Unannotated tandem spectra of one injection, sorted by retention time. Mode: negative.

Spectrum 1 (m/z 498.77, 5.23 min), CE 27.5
225.21 38
226.27 7
245.15 7
249.33 100
250.27 17
275.44 6
279.46 4
301.31 4
311.16 5
320.15 4
331.41 5
367.27 9
395.22 6
405.38 9
408.27 4
409.01 6
413.25 6
418.49 12
424.25 7
425.43 76
426.60 21
435.58 13
436.78 11
439.69 5
441.42 4
453.35 30
454.40 9
455.37 7
465.12 6
466.56 4
467.42 17
479.40 29
480.21 12
481.35 41
484.42 11
499.05 6

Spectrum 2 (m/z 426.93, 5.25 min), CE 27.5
213.16 100
319.15 33
320.20 11
321.18 2
337.06 2
354.20 3
363.46 7
366.30 3
367.35 3
368.29 93
369.28 69
370.41 13
381.85 5
382.70 4
383.43 11
394.06 2
395.14 4
399.09 2
407.44 6
408.21 7
409.27 5

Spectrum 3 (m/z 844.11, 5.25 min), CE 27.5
697.49 32
723.47 67
724.39 14
766.73 4
767.53 8
768.54 2
781.96 9
782.61 100

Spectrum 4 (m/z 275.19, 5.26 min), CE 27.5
177.06 12
231.10 100
257.29 7

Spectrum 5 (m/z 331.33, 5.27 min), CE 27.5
313.36 100
314.26 16
331.34 3

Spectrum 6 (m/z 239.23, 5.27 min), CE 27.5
83.07 1
221.12 11
222.26 2
223.11 1
239.15 100

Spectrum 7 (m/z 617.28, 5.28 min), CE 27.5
203.24 3
222.94 7
241.11 39
257.20 27
258.18 5
301.27 82
302.30 17
314.99 68
316.17 6
333.17 5
437.16 100
438.24 22
455.29 2

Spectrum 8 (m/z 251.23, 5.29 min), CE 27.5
231.22 5
233.19 100
234.23 17
251.29 14

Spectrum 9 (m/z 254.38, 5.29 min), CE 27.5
167.02 4
191.28 3
197.06 8
209.19 3
211.38 6
233.17 7
234.15 28
235.95 7
237.98 1
254.25 100

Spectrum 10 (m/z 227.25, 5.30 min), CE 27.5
209.12 2
227.21 100

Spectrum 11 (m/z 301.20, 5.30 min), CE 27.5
203.15 3
257.27 100

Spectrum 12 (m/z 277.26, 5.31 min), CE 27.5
179.03 5
205.11 2
233.16 100
234.10 4
257.16 5
259.21 25
260.26 3
275.18 5

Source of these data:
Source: Rattus norvegicus
Mass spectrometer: Thermo Q Exactive Orbitrap
Method: negative mode, reversed phase C18-PFP
Material: brain tissue
Run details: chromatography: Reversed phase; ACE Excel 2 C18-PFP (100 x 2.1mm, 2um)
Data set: Cocaine administration and withdrawal
